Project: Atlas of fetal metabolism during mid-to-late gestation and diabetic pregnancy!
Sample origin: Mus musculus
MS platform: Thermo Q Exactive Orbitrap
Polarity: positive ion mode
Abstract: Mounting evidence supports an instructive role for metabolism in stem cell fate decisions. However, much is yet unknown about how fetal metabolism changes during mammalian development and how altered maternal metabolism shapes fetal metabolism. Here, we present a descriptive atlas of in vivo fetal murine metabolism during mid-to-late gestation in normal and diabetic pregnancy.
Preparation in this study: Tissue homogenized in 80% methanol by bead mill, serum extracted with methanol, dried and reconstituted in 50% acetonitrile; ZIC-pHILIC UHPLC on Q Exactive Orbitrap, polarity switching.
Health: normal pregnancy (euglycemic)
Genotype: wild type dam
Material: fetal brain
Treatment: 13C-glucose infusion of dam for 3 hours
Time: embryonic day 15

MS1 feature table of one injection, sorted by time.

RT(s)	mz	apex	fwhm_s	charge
1269	423.1808	5.4e3	142	-
1269	135.0800	5.1e3	150	-
1269	318.9371	3.8e3	24	-
1272	538.8369	6.4e3	135	-
1272	278.9266	5.4e3	139	-
1272	298.9204	4.5e3	62	-
1272	183.0266	3.8e3	35	-
1276	145.0183	2.3e4	369	-
1276	118.1203	5.0e3	31	-
1279	212.0108	4.2e4	25	-
1279	188.0238	6.3e3	184	-
1279	112.0504	4.2e3	42	-
1279	419.8899	4.1e3	115	-
1283	274.9581	8.0e3	156	-
1283	257.9661	6.5e3	153	-
1283	304.9857	4.0e3	21	-
1286	212.1779	3.7e4	32	-
1286	215.9726	1.5e4	156	-
1286	149.0592	4.2e3	45	-
1290	212.0535	1.6e4	112	-
1290	247.9818	1.3e4	153	-
1290	335.9053	4.8e3	128	-
1293	212.1393	1.3e4	18	-
1293	277.9562	1.1e4	166	-
1293	217.9489	7.0e3	149	-
1293	180.0859	6.3e3	170	-
1293	118.0054	6.3e3	142	-
1293	84.0811	4.9e3	140	-
1293	198.0158	4.1e3	24	-
1293	150.0261	3.7e3	59	-
1296	250.9930	3.5e4	169	-
1296	174.0003	2.7e4	167	-
1296	142.0050	2.3e4	163	-
1296	212.1172	1.7e4	25	-
1296	120.0234	1.7e4	212	-
1296	212.1107	1.5e4	106	-
1296	124.0407	8.7e3	21	-
1296	437.8963	7.7e3	145	-
1296	256.9823	7.6e3	156	-
1296	155.9895	6.6e3	153	-
1296	280.9824	5.3e3	142	-
1296	216.1587	4.9e3	80	-
1296	214.9383	4.5e3	52	-
1300	212.0139	3.9e4	66	-
1300	233.9666	1.7e4	173	-
1300	161.9981	4.9e3	35	-
1300	445.0529	4.8e3	49	-
1300	286.1998	4.7e3	31	-
1300	316.9896	4.5e3	135	-
1300	290.2674	3.9e3	38	-
1300	172.1689	3.9e3	28	-
1300	342.2006	3.8e3	31	-
1300	169.0965	3.7e3	48	-
1304	163.0287	2.4e4	219	-
1304	337.9389	9.7e3	145	-
1304	159.0070	7.8e3	149	-
1304	360.9006	5.8e3	135	-
1304	224.0748	4.7e3	107	-
1304	101.0598	4.7e3	101	-
1304	275.9555	4.5e3	104	-
1307	199.9952	2.0e4	160	-
1307	262.9369	7.9e3	156	-
1307	254.0624	5.2e3	93	-
1307	263.9595	5.2e3	107	-
1307	314.1776	3.7e3	31	-
1311	212.1306	4.4e4	28	-
1311	198.0002	3.6e4	167	-
1311	297.9586	2.8e4	183	-
1311	165.0669	1.4e4	180	-
1311	156.0021	1.3e4	156	-
1311	260.9963	9.2e3	163	-
1311	198.0962	9.1e3	188	-
1311	403.9358	7.9e3	142	-
1311	143.0697	5.7e3	208	-
1311	299.9548	4.9e3	59	-
1311	299.3042	4.7e3	125	-
1311	154.0856	4.6e3	104	-
1311	223.9790	4.2e3	35	-
1311	239.9310	4.0e3	28	-
1311	272.0316	3.8e3	41	-
1314	178.9680	1.4e4	156	-
1314	145.0966	7.3e3	219	-
1314	218.9834	6.6e3	149	-
1314	198.9609	6.6e3	153	-
1314	118.0497	5.9e3	198	-
1314	226.1066	4.5e3	21	-
1314	127.0750	4.3e3	52	-
1314	415.9139	4.3e3	42	-
1314	251.9924	4.2e3	45	-
1314	186.0446	4.2e3	28	-
1314	294.0546	4.0e3	100	-
1317	212.0726	2.2e4	49	-
1317	212.1143	1.7e4	55	-
1317	124.0408	9.9e3	62	-
1317	180.0021	8.1e3	150	-
1317	419.9132	6.6e3	142	-
1317	240.0470	6.2e3	156	-
1317	171.1718	5.3e3	69	-
1317	271.0890	5.2e3	121	-
1317	100.0393	4.5e3	48	-
1321	197.0162	7.9e4	184	-
1321	180.0437	3.2e4	208	-
1321	216.0471	1.2e4	167	-
1321	196.9662	1.2e4	160	-
1321	128.0702	6.7e3	212	-
1321	88.0580	5.1e3	195	-
1321	275.9768	4.8e3	142	-
1321	137.0804	4.6e3	45	-
1321	199.0136	4.3e3	111	-
1321	207.0721	4.3e3	38	-
1324	359.9202	9.3e3	153	-
1324	245.0189	8.1e3	153	-
1328	212.1375	1.9e4	61	-
1328	165.0699	6.6e3	177	-
1328	259.9616	5.5e3	139	-
1328	183.0972	5.3e3	163	-
1328	164.0240	5.3e3	157	-
1331	273.9587	6.1e4	169	-
1331	162.0447	1.5e4	188	-
1331	219.9703	7.2e3	156	-
1331	203.0056	6.2e3	146	-
1331	352.9697	5.5e3	135	-
1331	260.9419	5.1e3	59	-
1331	118.1201	5.0e3	45	-
1331	104.0988	4.0e3	24	-
1335	119.0394	1.3e5	218	-
1335	121.0186	2.9e4	212	-
1335	173.0163	2.8e4	163	-
1335	174.0127	8.4e3	150	-
1335	203.9928	7.1e3	153	-
1335	223.0496	6.7e3	205	-
1335	437.9228	6.4e3	145	-
1335	282.9238	5.9e3	135	-
1335	375.9234	5.8e3	142	-
1335	304.9533	3.7e3	38	-
1338	212.0104	4.3e4	78	-
1338	269.0033	1.5e4	166	-
1338	81.0173	8.3e3	570	-
1338	129.0906	5.3e3	55	-
1338	161.0495	5.1e3	160	-
1338	82.0140	5.1e3	170	-
1338	297.9466	3.8e3	62	-
1342	212.1026	4.9e4	211	-
1342	346.9802	2.9e4	176	-
1342	274.9926	2.7e4	179	-
1342	200.9313	9.0e3	117	-
1342	325.9590	6.9e3	146	-
1342	281.9692	5.1e3	104	-
1342	217.0060	5.0e3	101	-
1342	415.9137	4.6e3	24	-
1345	182.0230	6.8e4	219	-
1345	135.0662	4.9e4	214	-
1345	251.9770	2.2e4	179	-
1345	195.9764	1.8e4	155	-
1345	95.0397	1.4e4	170	-
1345	139.0288	1.3e4	208	-
1345	199.9792	1.1e4	160	-
1345	116.0017	6.6e3	167	-
1345	171.9922	5.5e3	27	-
1345	191.0268	5.3e3	139	-
1345	176.1274	4.7e3	79	-
1345	206.1382	4.6e3	195	-
1348	166.0455	7.8e4	222	1
1348	212.0508	1.6e4	86	-
1348	143.0298	6.7e3	198	-
1348	179.0098	5.7e3	132	-
1348	84.0447	5.7e3	188	-
1348	138.0545	4.9e3	177	-
1348	203.0519	4.4e3	31	-
1348	174.0754	4.3e3	48	-
1348	178.0986	4.1e3	21	-
1348	116.1068	3.8e3	55	-
1352	275.0897	1.9e4	152	-
1352	282.9717	1.3e4	163	-
1352	312.9987	5.3e3	93	-
1352	141.0653	4.4e3	35	-
1355	100.0244	5.8e3	145	-
1355	182.0282	4.7e3	97	-
1355	111.0804	4.6e3	104	-
1355	288.1943	3.5e3	21	-
1359	139.0174	1.4e5	197	-
1359	164.0662	1.2e5	211	-
1359	212.0835	5.6e4	225	-
1359	202.9209	5.0e4	159	-
1359	141.0503	5.0e4	194	1
1359	137.9833	4.7e4	163	-
1359	186.9433	4.6e4	163	-
1359	97.9914	4.5e4	184	-
1359	120.9720	4.1e4	163	-
1359	122.0060	4.1e4	163	-
1359	203.9550	3.4e4	163	-
1359	136.9493	2.3e4	163	-
1359	291.0671	2.3e4	145	-
1359	290.0332	2.2e4	124	-
1359	96.9574	1.9e4	159	-
1359	226.9354	1.8e4	163	-
1359	140.9966	1.8e4	239	-
1359	163.0322	1.6e4	166	-
1359	197.0082	1.6e4	149	-
1359	157.0279	1.5e4	181	-
